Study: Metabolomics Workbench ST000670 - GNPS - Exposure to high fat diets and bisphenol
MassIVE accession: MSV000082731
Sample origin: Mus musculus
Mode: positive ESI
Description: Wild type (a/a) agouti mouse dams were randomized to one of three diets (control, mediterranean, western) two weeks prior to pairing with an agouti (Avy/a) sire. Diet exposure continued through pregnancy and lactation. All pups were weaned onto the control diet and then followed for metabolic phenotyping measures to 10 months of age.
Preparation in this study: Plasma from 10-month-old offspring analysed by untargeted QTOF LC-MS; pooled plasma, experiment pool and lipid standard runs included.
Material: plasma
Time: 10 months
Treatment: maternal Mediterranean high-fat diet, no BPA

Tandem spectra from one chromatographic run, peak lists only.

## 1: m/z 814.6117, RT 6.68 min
intense (above 33% of base peak): m/z 814.6143
moderate (8-33%): m/z 804.6033 184.0723
faint (below 8%): m/z 185.0757 186.0768 755.4946 772.5828 794.5670 621.4874 745.4778

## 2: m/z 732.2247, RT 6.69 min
intense (above 33% of base peak): m/z 184.0726
faint (below 8%): m/z 185.0761

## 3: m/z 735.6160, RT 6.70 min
intense (above 33% of base peak): m/z 184.0733
moderate (8-33%): m/z 185.0762
faint (below 8%): m/z 733.2175

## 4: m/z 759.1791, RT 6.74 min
intense (above 33% of base peak): m/z 184.0733 757.6219
moderate (8-33%): m/z 185.0754

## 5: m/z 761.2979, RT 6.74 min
intense (above 33% of base peak): m/z 184.0730
moderate (8-33%): m/z 185.0750 759.1514 124.9997
faint (below 8%): m/z 184.9596 86.0975

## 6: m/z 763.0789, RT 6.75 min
intense (above 33% of base peak): m/z 184.0733
moderate (8-33%): m/z 185.0764 186.0775

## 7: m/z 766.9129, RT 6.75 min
intense (above 33% of base peak): m/z 625.5193 184.0731 762.5912 763.5941
moderate (8-33%): m/z 626.5221 185.0763 186.0777

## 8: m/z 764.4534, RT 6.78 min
intense (above 33% of base peak): m/z 184.0734 185.0765 186.0775
moderate (8-33%): m/z 579.5356
faint (below 8%): m/z 187.0801

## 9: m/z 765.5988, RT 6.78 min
intense (above 33% of base peak): m/z 765.5994
moderate (8-33%): m/z 184.0731 185.0763 186.0784 763.5961
faint (below 8%): m/z 580.5370 187.0798 579.5350 625.5140 188.0799

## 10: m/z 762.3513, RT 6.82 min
intense (above 33% of base peak): m/z 184.0733 185.0763
moderate (8-33%): m/z 186.0779
faint (below 8%): m/z 760.1497

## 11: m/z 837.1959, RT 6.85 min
intense (above 33% of base peak): m/z 184.0730
moderate (8-33%): m/z 185.0760 792.5871 186.0771

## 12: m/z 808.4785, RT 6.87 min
intense (above 33% of base peak): m/z 184.0731 786.6015
moderate (8-33%): m/z 787.6033 788.6077
faint (below 8%): m/z 749.5081 625.5171

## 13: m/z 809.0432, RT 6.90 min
intense (above 33% of base peak): m/z 184.0727
moderate (8-33%): m/z 788.6051 787.5995 786.6005 789.6084 625.5163 749.5095
faint (below 8%): m/z 750.5117 185.0767

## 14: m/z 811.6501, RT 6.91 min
intense (above 33% of base peak): m/z 184.0727
moderate (8-33%): m/z 185.0750 809.0042 124.9996
faint (below 8%): m/z 184.9598

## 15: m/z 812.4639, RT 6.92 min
intense (above 33% of base peak): m/z 184.0731 185.0760
moderate (8-33%): m/z 186.0776 810.0040

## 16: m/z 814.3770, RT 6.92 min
intense (above 33% of base peak): m/z 184.0731 812.6064 185.0764
moderate (8-33%): m/z 186.0774
faint (below 8%): m/z 187.0805

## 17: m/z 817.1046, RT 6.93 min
intense (above 33% of base peak): m/z 814.6141
moderate (8-33%): m/z 813.6147 184.0730

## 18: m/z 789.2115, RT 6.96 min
intense (above 33% of base peak): m/z 184.0733
moderate (8-33%): m/z 185.0763 186.0776
faint (below 8%): m/z 787.6035

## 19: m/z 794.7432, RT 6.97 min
intense (above 33% of base peak): m/z 184.0730 786.6005
moderate (8-33%): m/z 789.6089 653.5463 788.6078
faint (below 8%): m/z 787.6038 185.0765

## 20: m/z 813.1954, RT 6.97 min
intense (above 33% of base peak): m/z 184.0732
moderate (8-33%): m/z 185.0762
faint (below 8%): m/z 186.0775 794.6055

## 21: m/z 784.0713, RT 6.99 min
intense (above 33% of base peak): m/z 184.0728 771.6340
moderate (8-33%): m/z 630.5443 771.5626
faint (below 8%): m/z 185.0759 629.5415 628.5430

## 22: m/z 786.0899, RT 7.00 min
intense (above 33% of base peak): m/z 184.0731
moderate (8-33%): m/z 784.0836 124.9999 184.9599
faint (below 8%): m/z 185.0658 524.3715 185.1672 184.8638

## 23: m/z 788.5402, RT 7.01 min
intense (above 33% of base peak): m/z 184.0731 185.0760
moderate (8-33%): m/z 186.0778 786.0803
faint (below 8%): m/z 124.9996

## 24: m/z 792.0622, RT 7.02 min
intense (above 33% of base peak): m/z 788.6045 184.0729
moderate (8-33%): m/z 651.5341 185.0758 186.0774

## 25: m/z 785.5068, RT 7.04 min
intense (above 33% of base peak): m/z 184.0730 750.5412
moderate (8-33%): m/z 387.2890
faint (below 8%): m/z 609.5212 185.0764 364.2611

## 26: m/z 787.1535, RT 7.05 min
intense (above 33% of base peak): m/z 184.0729
moderate (8-33%): m/z 185.0751 785.0807
faint (below 8%): m/z 124.9997 184.9603

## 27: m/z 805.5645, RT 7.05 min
intense (above 33% of base peak): m/z 184.0724 787.6014
moderate (8-33%): m/z 185.0753 786.5994
faint (below 8%): m/z 805.5621 124.9988 506.3601 502.3296

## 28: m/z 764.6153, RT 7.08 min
intense (above 33% of base peak): m/z 764.6151
moderate (8-33%): m/z 752.5554 611.5388 184.0725
faint (below 8%): m/z 579.5334 623.5374

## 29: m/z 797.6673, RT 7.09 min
intense (above 33% of base peak): m/z 184.0734 627.5347
moderate (8-33%): m/z 768.5511 786.5998
faint (below 8%): m/z 185.0763 341.3051

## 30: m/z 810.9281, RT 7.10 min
intense (above 33% of base peak): m/z 184.0731
moderate (8-33%): m/z 808.0025
faint (below 8%): m/z 185.0750 124.9995
